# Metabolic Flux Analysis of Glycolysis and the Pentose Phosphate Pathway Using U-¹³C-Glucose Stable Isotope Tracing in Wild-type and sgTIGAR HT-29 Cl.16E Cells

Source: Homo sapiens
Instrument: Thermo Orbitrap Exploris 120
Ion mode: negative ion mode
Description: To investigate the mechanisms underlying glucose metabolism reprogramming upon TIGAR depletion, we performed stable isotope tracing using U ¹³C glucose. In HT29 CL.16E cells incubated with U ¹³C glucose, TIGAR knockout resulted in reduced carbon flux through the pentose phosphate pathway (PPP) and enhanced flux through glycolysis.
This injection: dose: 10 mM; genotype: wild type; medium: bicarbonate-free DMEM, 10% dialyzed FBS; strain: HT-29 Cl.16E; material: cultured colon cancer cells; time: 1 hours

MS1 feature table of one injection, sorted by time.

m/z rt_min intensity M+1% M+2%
545.1471 2.34 1.7e5 - -
365.1669 2.35 9.0e5 17 -
288.0766 2.35 5.0e5 - -
359.1499 2.35 3.0e5 25 -
378.1204 2.35 2.9e5 - -
441.1532 2.35 2.2e5 27 -
616.2205 2.35 1.7e5 28 -
298.1296 2.35 1.7e5 24 -
114.0561 2.35 4.0e5 - -
74.0248 2.35 1.7e5 - -
293.1754 2.36 2.2e5 - -
294.0935 2.37 3.3e5 - -
119.9470 2.37 2.4e5 - -
376.0965 2.37 4.0e5 16 -
423.1240 2.37 1.9e5 25 -
178.0509 2.38 4.2e5 - -
458.0996 2.38 2.8e5 - -
134.0612 2.39 1.8e5 - -
112.0517 2.39 3.2e5 - -
119.9470 2.39 2.5e5 - -
178.0510 2.40 4.2e5 - -
143.9915 2.40 4.7e5 - -
112.0517 2.41 2.9e5 - -
305.0231 2.42 3.5e5 - -
223.0201 2.42 2.2e5 - -
131.0908 2.42 5.0e5 - -
387.0261 2.43 2.2e5 - -
131.0907 2.44 4.5e5 - -
143.9915 2.44 4.4e5 - -
181.0506 2.44 2.2e5 15 -
216.9900 2.47 8.5e5 5 -
214.0155 2.47 4.9e5 7 7
112.0517 2.47 3.1e5 6 -
132.0125 2.48 1.3e6 - -
85.0043 2.48 4.5e5 - -
287.0142 2.48 2.5e5 - -
128.0353 2.49 2.2e5 - -
376.0965 2.49 2.3e5 18 -
423.1234 2.49 1.9e5 - -
166.0179 2.50 1.2e6 5 14
285.0893 2.50 8.3e5 11 7
294.0935 2.50 1.7e5 - -
447.1700 2.51 3.9e5 21 -
215.0649 2.51 9.3e5 9 -
112.0517 2.51 4.0e5 - -
529.1731 2.51 2.4e5 18 -
116.9286 2.52 5.7e5 - -
288.0765 2.52 3.5e5 19 -
89.0244 2.52 2.9e5 - -
188.0460 2.52 4.4e5 - -
242.0143 2.52 2.3e5 - -
299.1378 2.52 2.3e5 26 -
157.0367 2.53 1.3e6 6 -
209.1547 2.53 5.6e5 20 -
310.1133 2.53 5.5e5 - -
272.0990 2.53 4.9e5 12 19
114.0309 2.53 3.2e5 - -
131.0844 2.53 3.1e5 - -
518.2434 2.53 2.0e5 35 -
392.1163 2.53 1.8e5 16 -
201.0710 2.53 1.8e5 - -
202.0788 2.53 8.2e5 - -
213.0938 2.53 2.9e5 12 -
343.1723 2.53 2.7e5 - -
97.0043 2.53 2.7e5 - -
365.1669 2.53 4.3e5 23 -
190.0430 2.53 1.7e5 - -
253.1445 2.54 2.6e5 22 -
358.0842 2.54 2.2e5 14 -
378.1205 2.54 2.2e5 - -
119.9470 2.54 3.3e5 - -
111.0200 2.54 2.4e5 - -
383.1084 2.54 2.0e5 27 -
356.1591 2.55 9.0e5 19 -
438.1621 2.55 2.7e5 21 -
74.0247 2.55 2.1e5 - -
288.0602 2.56 7.7e5 - -
116.0506 2.56 4.5e5 12 -
429.1544 2.56 4.1e5 30 -
225.0645 2.57 6.5e5 14 -
307.0676 2.57 4.8e5 15 -
159.0928 2.57 4.5e5 - -
261.0412 2.57 3.9e5 19 38
134.8946 2.57 2.4e5 - -
160.9355 2.57 2.2e5 - -
285.0855 2.57 9.3e5 15 -
389.0706 2.57 2.0e5 - -
203.0863 2.58 2.1e5 - -
158.9391 2.58 1.9e5 - -
145.0529 2.58 3.8e5 - -
143.9914 2.58 2.8e5 - -
115.0513 2.59 4.1e5 - -
164.0717 2.60 5.5e5 - -
126.9050 2.60 1.9e5 - -
116.9286 2.61 6.3e5 - -
125.0357 2.62 6.9e5 - -
132.0125 2.62 2.9e5 - -
87.0564 2.62 4.7e5 - -
112.9856 2.62 2.2e5 - -
116.9288 2.63 5.0e5 - -
318.0555 2.63 2.7e5 - -
85.0043 2.63 4.2e5 - -
397.0840 2.63 2.0e5 - -
125.0357 2.64 1.1e6 9 18
131.0907 2.64 5.9e5 - -
84.0091 2.64 4.1e5 11 7
299.0838 2.64 2.4e5 - -
291.0366 2.64 2.0e5 - -
173.0568 2.64 1.9e5 - -
72.9931 2.64 1.9e5 - -
97.0407 2.64 2.2e5 - -
115.0513 2.65 1.7e6 7 18
87.0564 2.65 7.5e5 - -
315.0810 2.65 7.0e5 14 -
305.0231 2.65 4.4e5 12 -
274.0714 2.65 1.3e6 20 38
152.0023 2.65 1.2e6 - -
101.0356 2.65 4.2e5 - -
236.0880 2.65 2.8e5 - -
272.0550 2.65 2.8e5 - -
112.9856 2.65 2.6e5 - -
125.0357 2.66 1.1e6 - -
366.0976 2.66 3.6e5 10 -
128.0354 2.66 2.5e5 - -
114.0561 2.66 2.7e5 8 -
115.0513 2.67 1.4e6 - -
143.9914 2.67 3.6e5 - -
387.0261 2.67 3.1e5 14 -
223.0200 2.67 2.9e5 - -
168.9894 2.67 2.7e5 - -
88.0404 2.67 2.9e5 - -
357.0615 2.67 2.7e5 20 -
201.0255 2.68 1.6e6 - -
222.0983 2.68 6.9e5 - -
217.0030 2.69 1.3e6 - -
164.0717 2.69 4.5e5 - -
106.9808 2.69 3.0e5 - -
252.1005 2.69 2.6e5 - -
116.9725 2.69 2.2e5 - -
146.9660 2.69 7.5e5 - -
235.9737 2.69 3.4e5 - -
283.0286 2.69 1.9e5 14 -
258.0749 2.70 4.1e5 11 31
281.1078 2.70 1.9e6 12 5
263.0972 2.70 4.0e5 - -
233.0864 2.70 2.9e5 - -
217.1095 2.71 6.5e5 13 -
128.0353 2.71 4.1e5 - -
148.0437 2.71 2.2e5 - -
236.9799 2.72 2.8e5 - -
151.0612 2.73 2.9e5 - -
164.0717 2.74 4.1e5 - -
143.9914 2.74 3.3e5 - -
230.0468 2.75 1.0e6 10 -
128.0354 2.76 8.7e5 5 -
134.8947 2.76 2.6e5 - -
233.0214 2.76 1.1e6 6 5
206.0024 2.76 3.3e5 7 36
476.0561 2.76 1.8e5 - -
319.0768 2.77 4.3e5 13 10
394.0529 2.77 2.2e5 - -
230.0468 2.77 1.3e6 - -
151.0612 2.77 4.6e5 - -
143.9915 2.77 3.4e5 - -
182.0128 2.77 2.4e5 - -
89.0244 2.78 1.6e6 - -
88.0404 2.78 3.6e5 - -
171.9468 2.78 2.2e5 - -
112.0516 2.79 3.0e5 - -
171.9469 2.80 7.3e5 - -
260.0574 2.80 4.0e5 12 -
182.0129 2.80 3.1e5 - -
78.9189 2.81 3.9e5 - -
249.0788 2.81 2.4e5 - -
114.0243 2.81 1.9e5 - -
174.0020 2.81 1.0e6 - -
80.9168 2.82 1.5e6 - -
187.0463 2.82 3.2e5 - -
192.0657 2.82 3.2e5 - -
247.0136 2.82 2.7e5 - -
115.0207 2.83 1.1e6 - -
187.0486 2.83 1.1e6 - -
193.0620 2.83 9.7e5 - -
291.0572 2.83 2.8e5 - -
243.9680 2.83 6.0e5 - -
442.1305 2.83 3.2e5 - -
168.9894 2.83 2.9e5 - -
118.0309 2.83 2.0e5 - -
425.0653 2.83 1.8e5 - -
203.0822 2.84 4.2e5 - -
240.0854 2.84 2.1e5 - -
246.9781 2.84 1.8e5 - -
298.0296 2.84 6.4e5 - -
165.8944 2.84 5.5e5 - -
163.8965 2.84 4.8e5 - -
164.0717 2.84 4.8e5 - -
437.2140 2.85 1.9e6 20 -
459.1960 2.85 9.4e5 17 -
189.0487 2.85 5.9e5 - -
276.0620 2.85 4.8e5 - -
281.0990 2.85 3.1e5 - -
278.0591 2.85 2.9e5 - -
322.0095 2.85 2.5e5 - -
346.0910 2.85 2.4e5 - -
146.0823 2.85 1.7e6 10 -
300.0275 2.85 8.1e5 - -
318.0287 2.85 6.8e5 - -
300.1065 2.85 5.5e5 - -
315.1246 2.85 5.1e5 21 59
114.0244 2.85 3.1e5 - -
319.1311 2.85 2.8e5 - -
219.1006 2.85 2.6e5 - -
120.0316 2.85 2.6e5 - -
412.1201 2.85 2.5e5 - -
524.1336 2.85 2.0e5 - -
316.1209 2.86 1.7e6 18 -
221.0123 2.86 1.2e6 - -
226.0892 2.86 4.8e5 - -
320.0116 2.86 2.4e5 - -
90.0188 2.86 1.9e5 - -
203.0866 2.86 1.6e6 - -
115.0207 2.86 1.2e6 - -
87.0088 2.86 9.3e5 - -
130.0510 2.86 5.2e5 - -
173.9626 2.86 4.9e5 - -
244.0998 2.86 2.1e5 - -
188.0495 2.86 2.0e5 - -
307.0348 2.86 1.9e5 - -
94.0387 2.86 1.8e5 - -
204.0481 2.86 1.5e6 6 -
331.1204 2.86 4.2e5 - -
333.1271 2.86 3.7e5 - -
224.0224 2.86 2.8e5 - -
71.0139 2.87 1.2e6 - -
313.0518 2.87 2.6e5 - -
91.0505 2.87 2.1e5 - -
322.0884 2.87 1.9e5 - -
99.9258 2.87 1.8e5 - -
202.0414 2.87 5.0e5 - -
395.0546 2.87 2.8e5 - -
188.0521 2.87 2.1e5 - -
260.9803 2.87 1.9e5 - -
174.0375 2.87 1.8e5 - -
171.0149 2.88 3.1e5 - -
261.0467 2.88 2.2e5 - -
277.0242 2.88 2.0e5 - -
171.0275 2.89 1.0e6 - -
179.0561 2.89 8.9e5 - -
281.0755 2.89 4.1e5 12 -
119.9470 2.90 3.5e5 - -
254.0395 2.90 7.8e5 - -
85.0044 2.91 4.0e5 - -
280.0837 2.91 3.4e5 - -
90.0278 2.91 1.5e6 - -
169.0619 2.91 1.1e6 - -
276.0773 2.91 6.9e5 - -
171.9469 2.91 5.5e5 - -
112.0517 2.91 3.8e5 - -
251.0649 2.91 1.8e5 - -
349.1252 2.92 2.8e5 - -
126.9050 2.92 2.0e5 - -
335.0337 2.92 1.8e5 - -
143.9914 2.92 3.3e5 - -
174.0020 2.93 7.7e5 - -
161.0455 2.93 3.0e5 - -
269.0878 2.93 2.5e5 14 -
113.0244 2.93 4.2e5 - -
126.9050 2.94 2.0e5 - -
124.9914 2.95 3.0e5 - -
101.0244 2.95 2.7e5 - -
73.0295 2.95 3.7e5 - -
103.0401 2.95 3.2e5 - -
217.0298 2.95 1.1e6 9 -
113.0244 2.95 5.6e5 5 -
242.0518 2.95 2.0e5 - -
157.0619 2.95 2.0e5 - -
119.9470 2.96 3.9e5 - -
366.1089 2.96 1.1e6 - -
116.9725 2.96 2.6e5 - -
126.9050 2.96 2.1e5 - -
143.0350 2.96 2.1e5 - -
373.1254 2.96 1.8e5 - -
217.0030 2.97 1.2e6 - -
71.0139 2.97 1.0e6 - -
90.0278 2.97 7.2e5 - -
113.0244 2.97 5.8e5 5 -
85.0295 2.97 3.6e5 - -
174.0020 2.97 3.2e5 - -
101.0244 2.97 3.0e5 - -
161.0455 2.97 3.6e5 - -
112.0517 2.97 3.1e5 - -
87.0087 2.97 2.2e5 - -
305.0231 2.98 4.5e5 - -
119.0350 2.99 1.9e5 - -
143.9915 2.99 5.2e5 - -
283.0289 3.00 2.0e5 13 -
85.0043 3.00 3.8e5 - -
387.0261 3.00 3.2e5 14 -
119.9471 3.02 3.7e5 - -
223.0200 3.02 3.1e5 - -
217.0030 3.03 1.1e6 - -
164.0717 3.04 2.7e5 - -
116.9725 3.04 3.0e5 - -
112.0517 3.04 2.9e5 5 -
143.9915 3.05 5.6e5 - -
85.0043 3.05 4.7e5 - -
119.9470 3.05 4.3e5 - -
187.0419 3.05 3.3e5 - -
198.0748 3.05 8.2e5 - -
144.0666 3.08 4.1e5 9 -
128.0353 3.08 4.0e5 - -
143.9914 3.08 4.9e5 - -
201.0493 3.09 5.4e5 - -
274.0609 3.09 2.7e5 14 -
280.0779 3.09 2.0e5 - -
209.1547 3.09 4.5e5 15 -
258.0833 3.09 4.3e5 13 -
419.1388 3.09 2.0e5 15 -
255.1326 3.10 1.2e6 14 -
74.0248 3.10 3.4e5 - -
146.0459 3.10 3.3e5 - -
253.1445 3.10 2.2e5 17 -
501.1419 3.10 2.1e5 19 -
160.0615 3.10 5.3e5 8 -
139.9846 3.10 3.4e5 - -
174.0303 3.11 2.9e5 - -
85.0043 3.11 3.4e5 - -
444.0840 3.11 2.9e5 13 -
92.0345 3.12 1.1e6 - -
134.0472 3.12 2.2e5 15 -
362.0809 3.12 3.0e5 - -
143.9914 3.13 4.7e5 - -
128.0353 3.13 3.5e5 - -
116.9725 3.13 2.9e5 - -
114.0561 3.13 2.5e5 9 -
112.0517 3.14 3.4e5 - -
92.0346 3.14 7.7e5 - -
134.8947 3.14 3.8e5 - -
130.0510 3.15 6.7e5 6 -
119.9470 3.15 4.1e5 - -
116.9725 3.15 3.1e5 - -
209.0238 3.16 2.0e5 - -
168.9894 3.17 2.2e5 - -
92.0345 3.17 6.2e5 - -
119.9470 3.18 5.0e5 - -
134.8947 3.18 4.0e5 - -
116.9725 3.18 3.1e5 - -
143.9915 3.18 5.0e5 - -
87.0452 3.19 1.2e6 13 20
131.0350 3.19 1.7e5 - -
189.0405 3.19 3.5e5 9 -
99.0451 3.20 1.9e5 - -
146.0459 3.20 1.8e5 - -
115.0594 3.20 2.3e5 - -
134.8947 3.21 5.0e5 - -
112.0517 3.21 3.5e5 - -
199.0336 3.22 2.6e5 - -
121.0295 3.22 1.8e5 - -
181.0717 3.23 2.1e5 - -
116.0628 3.23 9.1e5 - -
119.9470 3.23 5.9e5 - -
124.9840 3.23 3.9e5 - -
116.9725 3.23 3.3e5 - -
154.9474 3.23 2.6e5 - -
514.6730 3.23 2.6e5 - -
251.1013 3.24 4.8e5 12 13
199.0336 3.24 3.5e5 11 9
360.0653 3.24 2.8e5 - -
196.0591 3.24 1.5e6 - -
442.0683 3.25 2.7e5 20 -
172.0147 3.25 2.4e5 - -
165.0193 3.25 3.9e5 - -
134.8947 3.25 2.5e5 - -
278.0622 3.25 1.8e5 - -
272.0453 3.26 2.1e5 - -
121.0295 3.26 4.3e5 - -
74.0248 3.26 1.8e5 - -
130.0510 3.27 4.4e5 - -
209.0238 3.27 3.5e5 7 -
116.9725 3.28 2.9e5 - -
119.0350 3.28 2.6e5 - -
143.9915 3.28 3.6e5 - -
134.0472 3.28 2.0e5 - -
256.0677 3.29 4.0e5 - -
112.0517 3.29 3.3e5 - -
301.0565 3.29 2.0e5 - -
92.0345 3.30 6.2e5 - -
329.0942 3.30 3.1e5 - -
455.0871 3.30 2.5e5 16 -
217.0030 3.31 1.1e6 7 -
203.0231 3.31 2.7e5 - -
143.9915 3.32 3.3e5 - -
181.0718 3.33 1.7e6 9 -
129.0194 3.33 5.9e5 - -
142.0203 3.33 1.9e5 - -
85.0043 3.34 3.7e5 - -
234.9758 3.34 3.0e5 - -
300.0256 3.34 2.5e5 - -
284.0517 3.34 9.9e5 14 -
116.0354 3.34 1.8e5 - -
